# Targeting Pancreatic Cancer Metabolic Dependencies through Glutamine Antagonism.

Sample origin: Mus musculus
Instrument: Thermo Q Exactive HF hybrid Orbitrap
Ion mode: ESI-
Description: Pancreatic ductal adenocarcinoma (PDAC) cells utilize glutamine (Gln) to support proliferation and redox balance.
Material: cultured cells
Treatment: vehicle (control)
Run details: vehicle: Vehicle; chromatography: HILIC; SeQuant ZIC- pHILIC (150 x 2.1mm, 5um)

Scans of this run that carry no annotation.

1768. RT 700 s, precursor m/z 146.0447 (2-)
x=63.639 y=4
x=73.443 y=4
x=78.050 y=7
x=78.060 y=18
x=78.072 y=19
x=78.077 y=12
x=78.080 y=6
x=78.085 y=11
x=78.093 y=7
x=78.098 y=5
x=93.814 y=4
x=102.055 y=100
x=109.696 y=6
x=109.703 y=5
x=109.712 y=5
x=121.945 y=4
x=121.967 y=16
x=121.977 y=5
x=121.988 y=28
x=121.997 y=9
x=122.004 y=9
x=122.015 y=8
x=122.030 y=7
x=127.921 y=4
x=127.954 y=4
x=127.964 y=4
x=128.035 y=43
x=146.045 y=18

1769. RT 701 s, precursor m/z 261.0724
x=71.013 y=24
x=73.039 y=39
x=78.049 y=18
x=78.060 y=64
x=78.073 y=55
x=78.083 y=65
x=78.092 y=17
x=78.097 y=17
x=88.039 y=38
x=98.023 y=12
x=115.002 y=49
x=115.050 y=74
x=116.034 y=18
x=121.943 y=16
x=121.967 y=59
x=121.980 y=20
x=121.991 y=68
x=122.010 y=65
x=122.036 y=14
x=145.061 y=37
x=146.045 y=59
x=180.846 y=17
x=187.072 y=62
x=213.036 y=22
x=213.058 y=22
x=220.911 y=12
x=231.061 y=14
x=261.073 y=100

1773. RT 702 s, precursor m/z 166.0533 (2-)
x=52.964 y=2
x=53.651 y=2
x=59.717 y=2
x=78.013 y=3
x=78.048 y=6
x=78.053 y=3
x=78.063 y=12
x=78.072 y=14
x=78.083 y=17
x=78.095 y=6
x=79.956 y=55
x=80.964 y=2
x=88.072 y=3
x=90.160 y=3
x=109.611 y=3
x=109.621 y=3
x=121.945 y=3
x=121.964 y=14
x=121.974 y=5
x=121.982 y=8
x=121.993 y=11
x=122.005 y=11
x=122.031 y=5
x=127.856 y=3
x=127.871 y=3
x=166.054 y=100

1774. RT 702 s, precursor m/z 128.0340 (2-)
x=50.656 y=13
x=56.682 y=13
x=60.698 y=14
x=63.133 y=15
x=78.051 y=29
x=78.061 y=77
x=78.070 y=41
x=78.075 y=47
x=78.082 y=64
x=78.087 y=35
x=78.094 y=34
x=92.584 y=14
x=94.761 y=22
x=98.856 y=17
x=109.317 y=37
x=109.325 y=17
x=121.939 y=21
x=121.949 y=23
x=121.966 y=88
x=121.985 y=90
x=121.996 y=20
x=122.009 y=87
x=122.032 y=29
x=128.035 y=100
x=149.633 y=17

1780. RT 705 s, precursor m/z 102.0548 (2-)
x=51.805 y=12
x=66.473 y=16
x=69.598 y=14
x=74.710 y=12
x=78.047 y=17
x=78.058 y=27
x=78.063 y=38
x=78.070 y=37
x=78.075 y=49
x=78.084 y=73
x=78.088 y=31
x=78.096 y=25
x=93.813 y=16
x=102.055 y=100
x=109.778 y=17

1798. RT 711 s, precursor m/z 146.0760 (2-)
x=78.059 y=5
x=78.073 y=4
x=78.083 y=4
x=78.094 y=2
x=102.055 y=100
x=121.965 y=4
x=121.981 y=4
x=121.991 y=3
x=122.002 y=2
x=122.013 y=2
x=128.034 y=43

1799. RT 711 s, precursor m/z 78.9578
x=78.047 y=1
x=78.060 y=4
x=78.067 y=2
x=78.072 y=4
x=78.083 y=5
x=78.088 y=1
x=78.093 y=1
x=78.958 y=100

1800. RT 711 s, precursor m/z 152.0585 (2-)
x=78.056 y=2
x=78.070 y=3
x=78.081 y=4
x=107.043 y=2
x=107.065 y=100
x=121.965 y=2
x=121.981 y=4
x=121.994 y=3
x=122.002 y=2
x=134.048 y=53
x=152.059 y=40

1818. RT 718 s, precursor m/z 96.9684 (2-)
x=64.043 y=2
x=73.730 y=2
x=78.050 y=3
x=78.057 y=9
x=78.063 y=4
x=78.071 y=11
x=78.075 y=3
x=78.080 y=11
x=78.090 y=4
x=78.095 y=2
x=78.958 y=100
x=96.968 y=12
x=110.064 y=4
x=110.072 y=4
x=110.080 y=4

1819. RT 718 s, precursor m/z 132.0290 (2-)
x=71.013 y=21
x=78.047 y=9
x=78.052 y=4
x=78.059 y=21
x=78.064 y=7
x=78.073 y=8
x=78.078 y=9
x=78.083 y=20
x=78.093 y=12
x=88.039 y=100
x=93.814 y=6
x=95.012 y=4
x=109.595 y=5
x=109.614 y=4
x=114.019 y=6
x=115.003 y=25
x=121.942 y=10
x=121.953 y=6
x=121.956 y=8
x=121.967 y=17
x=121.981 y=24
x=122.001 y=18
x=122.012 y=14
x=122.031 y=8
x=127.842 y=5
x=127.854 y=7
x=132.030 y=34
x=137.855 y=4

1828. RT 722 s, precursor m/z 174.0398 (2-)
x=58.029 y=29
x=59.013 y=14
x=78.048 y=11
x=78.055 y=8
x=78.059 y=28
x=78.071 y=23
x=78.075 y=11
x=78.081 y=26
x=78.090 y=11
x=88.039 y=100
x=93.816 y=7
x=109.778 y=8
x=109.804 y=7
x=109.812 y=12
x=109.822 y=8
x=114.018 y=19
x=115.003 y=15
x=121.945 y=9
x=121.958 y=21
x=121.969 y=14
x=121.981 y=26
x=121.999 y=21
x=122.010 y=24
x=122.027 y=8
x=130.050 y=37
x=156.029 y=9
x=174.040 y=34
x=181.523 y=7

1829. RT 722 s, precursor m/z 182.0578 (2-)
x=78.048 y=4
x=78.052 y=3
x=78.060 y=10
x=78.064 y=3
x=78.071 y=12
x=78.082 y=9
x=78.090 y=4
x=78.096 y=4
x=78.958 y=100
x=95.960 y=5
x=96.968 y=5
x=107.388 y=2
x=109.373 y=2
x=109.380 y=3
x=109.388 y=3
x=121.948 y=2
x=121.962 y=9
x=121.973 y=3
x=121.978 y=2
x=121.986 y=16
x=122.005 y=8
x=122.023 y=3
x=122.033 y=2
x=127.591 y=5
x=182.058 y=6

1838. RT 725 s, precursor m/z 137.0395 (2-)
x=74.023 y=15
x=75.012 y=2
x=78.048 y=3
x=78.054 y=2
x=78.058 y=6
x=78.071 y=5
x=78.081 y=5
x=78.089 y=3
x=78.094 y=2
x=92.046 y=100
x=110.063 y=3
x=119.016 y=20
x=119.029 y=4
x=121.937 y=2
x=121.960 y=6
x=121.984 y=9
x=122.001 y=4
x=122.011 y=3
x=122.019 y=2
x=137.040 y=34

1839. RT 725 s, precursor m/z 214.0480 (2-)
x=78.026 y=4
x=78.048 y=8
x=78.056 y=8
x=78.060 y=22
x=78.068 y=7
x=78.074 y=16
x=78.084 y=18
x=78.094 y=8
x=78.958 y=100
x=79.186 y=4
x=106.938 y=4
x=109.750 y=6
x=109.786 y=6
x=109.795 y=6
x=109.835 y=4
x=121.939 y=4
x=121.964 y=23
x=121.978 y=9
x=121.989 y=28
x=122.009 y=21
x=122.029 y=6
x=132.656 y=4
x=140.011 y=72
x=151.892 y=4
x=152.995 y=24
x=181.483 y=6
x=214.049 y=95
x=217.805 y=7

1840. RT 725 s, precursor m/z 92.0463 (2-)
x=52.114 y=9
x=58.143 y=10
x=58.241 y=9
x=75.990 y=19
x=78.048 y=17
x=78.061 y=37
x=78.068 y=40
x=78.074 y=33
x=78.079 y=22
x=78.084 y=38
x=78.094 y=23
x=83.007 y=9
x=92.046 y=100
x=93.812 y=9
x=94.000 y=21
x=94.852 y=12
x=94.891 y=12
x=109.421 y=16
x=109.429 y=19
x=109.469 y=10
x=109.482 y=9

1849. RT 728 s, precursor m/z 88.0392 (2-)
x=69.477 y=7
x=73.425 y=7
x=78.029 y=10
x=78.043 y=11
x=78.047 y=9
x=78.052 y=9
x=78.061 y=25
x=78.071 y=35
x=78.078 y=23
x=78.082 y=36
x=78.089 y=10
x=78.093 y=11
x=84.970 y=7
x=88.039 y=100
x=95.072 y=7
x=108.422 y=6
x=109.648 y=7
x=109.682 y=17

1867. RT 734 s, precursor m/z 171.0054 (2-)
x=78.049 y=3
x=78.058 y=6
x=78.064 y=2
x=78.073 y=5
x=78.078 y=6
x=78.085 y=3
x=78.089 y=4
x=78.958 y=100
x=96.959 y=10
x=96.969 y=6
x=109.911 y=2
x=121.965 y=6
x=121.984 y=8
x=121.994 y=4
x=122.009 y=7
x=122.017 y=3
x=171.006 y=11

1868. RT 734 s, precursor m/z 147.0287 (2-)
x=57.034 y=13
x=76.590 y=12
x=78.046 y=16
x=78.050 y=13
x=78.056 y=33
x=78.062 y=33
x=78.067 y=22
x=78.073 y=35
x=78.082 y=63
x=78.094 y=28
x=85.028 y=51
x=87.008 y=100
x=93.813 y=16
x=103.039 y=12
x=104.931 y=11
x=109.629 y=12
x=109.663 y=25
x=109.703 y=15
x=116.520 y=10
x=119.423 y=11
x=121.941 y=23
x=121.963 y=64
x=121.985 y=79
x=122.000 y=24
x=122.010 y=46
x=122.027 y=20
x=134.740 y=12
x=147.029 y=39

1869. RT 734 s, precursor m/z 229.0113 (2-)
x=73.985 y=2
x=78.057 y=5
x=78.063 y=4
x=78.069 y=9
x=78.075 y=4
x=78.084 y=8
x=78.093 y=5
x=78.958 y=100
x=94.925 y=2
x=96.968 y=21
x=109.506 y=4
x=109.514 y=3
x=121.944 y=3
x=121.968 y=8
x=121.980 y=6
x=121.991 y=10
x=122.009 y=11
x=122.028 y=3
x=127.728 y=2
x=127.738 y=2
x=138.979 y=14
x=181.034 y=2
x=211.001 y=22
x=216.762 y=4
x=229.011 y=9

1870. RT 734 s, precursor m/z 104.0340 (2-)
x=72.008 y=53
x=74.024 y=100
x=78.042 y=10
x=78.045 y=14
x=78.050 y=11
x=78.056 y=51
x=78.061 y=18
x=78.068 y=37
x=78.077 y=36
x=78.083 y=36
x=78.092 y=31
x=94.717 y=16
x=98.721 y=10
x=104.034 y=32
x=109.272 y=22
x=109.312 y=12
x=121.916 y=12
x=121.940 y=18
x=121.952 y=22
x=121.964 y=38
x=121.971 y=29
x=121.977 y=26
x=121.987 y=44
x=121.996 y=13
x=122.006 y=69
x=122.024 y=11
x=122.033 y=15

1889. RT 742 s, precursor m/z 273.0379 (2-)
x=78.033 y=2
x=78.038 y=3
x=78.047 y=3
x=78.052 y=2
x=78.055 y=3
x=78.060 y=9
x=78.068 y=6
x=78.079 y=6
x=78.085 y=6
x=78.090 y=3
x=78.095 y=3
x=78.958 y=56
x=109.750 y=2
x=110.984 y=17
x=121.943 y=4
x=121.959 y=7
x=121.969 y=4
x=121.985 y=13
x=121.994 y=3
x=122.008 y=11
x=122.027 y=3
x=128.006 y=3
x=128.016 y=3
x=212.808 y=5
x=212.831 y=3
x=221.627 y=3
x=241.011 y=15
x=273.038 y=100

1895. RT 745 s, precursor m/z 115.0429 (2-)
x=64.545 y=12
x=70.178 y=11
x=71.053 y=19
x=78.049 y=19
x=78.056 y=27
x=78.062 y=66
x=78.069 y=28
x=78.075 y=60
x=78.084 y=64
x=78.090 y=18
x=78.095 y=20
x=93.814 y=20
x=104.897 y=13
x=109.756 y=18
x=121.961 y=47
x=121.977 y=23
x=121.980 y=21
x=121.986 y=100
x=121.998 y=30
x=122.006 y=43
x=122.017 y=31
x=122.078 y=14

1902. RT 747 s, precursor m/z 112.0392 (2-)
x=68.049 y=18
x=78.039 y=17
x=78.049 y=30
x=78.054 y=15
x=78.059 y=62
x=78.064 y=20
x=78.069 y=20
x=78.073 y=23
x=78.076 y=26
x=78.081 y=65
x=78.087 y=23
x=78.093 y=45
x=91.208 y=12
x=93.812 y=24
x=104.314 y=12
x=109.682 y=18
x=121.899 y=20
x=121.940 y=24
x=121.958 y=30
x=121.969 y=50
x=121.986 y=100
x=122.001 y=18
x=122.012 y=52
x=122.026 y=17
x=122.034 y=13
x=127.927 y=21
x=127.938 y=21

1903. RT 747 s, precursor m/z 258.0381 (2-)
x=53.360 y=2
x=65.139 y=2
x=78.049 y=3
x=78.054 y=3
x=78.062 y=7
x=78.070 y=8
x=78.076 y=6
x=78.081 y=5
x=78.086 y=8
x=78.096 y=3
x=78.958 y=71
x=94.848 y=2
x=96.968 y=2
x=109.419 y=5
x=109.428 y=2
x=111.860 y=2
x=121.960 y=4
x=121.971 y=4
x=121.985 y=15
x=121.997 y=5
x=122.006 y=8
x=122.016 y=4
x=127.629 y=5
x=171.006 y=100
x=180.888 y=3
x=213.112 y=7
x=220.958 y=3
x=258.038 y=10

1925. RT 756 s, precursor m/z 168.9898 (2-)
x=78.065 y=3
x=78.074 y=6
x=78.085 y=5
x=78.958 y=69
x=96.969 y=100
x=121.972 y=3
x=121.990 y=8
x=122.012 y=5

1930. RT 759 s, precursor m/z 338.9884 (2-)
x=78.059 y=6
x=78.070 y=5
x=78.075 y=2
x=78.082 y=6
x=78.958 y=56
x=96.969 y=100
x=121.963 y=6
x=121.983 y=7
x=122.007 y=6
x=168.990 y=47
x=213.365 y=3

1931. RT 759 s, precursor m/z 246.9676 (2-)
x=66.387 y=2
x=78.048 y=4
x=78.059 y=14
x=78.070 y=11
x=78.079 y=7
x=78.085 y=6
x=78.093 y=4
x=78.958 y=100
x=95.044 y=2
x=96.968 y=9
x=109.637 y=2
x=109.644 y=5
x=109.652 y=3
x=121.942 y=2
x=121.964 y=13
x=121.985 y=16
x=122.004 y=9
x=122.014 y=4
x=122.030 y=3
x=124.813 y=3
x=127.890 y=3
x=151.098 y=3
x=156.936 y=5
x=161.493 y=2
x=174.946 y=67
x=181.251 y=4
x=211.493 y=12
x=228.958 y=7

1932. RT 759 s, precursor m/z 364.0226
x=78.045 y=27
x=78.049 y=20
x=78.054 y=24
x=78.058 y=87
x=78.067 y=30
x=78.072 y=46
x=78.078 y=32
x=78.084 y=68
x=78.090 y=18
x=78.094 y=32
x=78.958 y=55
x=96.968 y=81
x=121.950 y=21
x=121.959 y=80
x=121.976 y=39
x=121.987 y=100
x=122.009 y=86
x=122.030 y=25
x=168.990 y=37
x=197.909 y=15
x=354.189 y=29

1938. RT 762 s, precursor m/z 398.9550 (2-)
x=78.047 y=3
x=78.056 y=7
x=78.061 y=10
x=78.069 y=4
x=78.075 y=7
x=78.081 y=4
x=78.086 y=10
x=78.096 y=4
x=78.958 y=100
x=93.815 y=3
x=96.969 y=30
x=121.934 y=4
x=121.960 y=7
x=121.977 y=8
x=121.986 y=15
x=122.008 y=11
x=122.019 y=4
x=122.030 y=3
x=156.937 y=6
x=168.991 y=5
x=211.116 y=12
x=218.894 y=3
x=228.957 y=69
x=229.012 y=5
x=290.913 y=20
x=308.927 y=5
x=362.935 y=11
x=380.945 y=18

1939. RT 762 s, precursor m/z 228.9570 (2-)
x=78.036 y=4
x=78.048 y=5
x=78.060 y=15
x=78.068 y=3
x=78.071 y=14
x=78.081 y=9
x=78.087 y=9
x=78.095 y=5
x=78.958 y=100
x=94.937 y=3
x=96.968 y=12
x=101.523 y=3
x=109.517 y=6
x=109.556 y=4
x=121.942 y=5
x=121.964 y=17
x=121.987 y=21
x=122.007 y=12
x=122.017 y=6
x=122.034 y=4
x=127.737 y=3
x=127.747 y=4
x=138.979 y=5
x=150.924 y=5
x=209.852 y=23
x=211.001 y=4
x=221.165 y=4
x=228.957 y=5
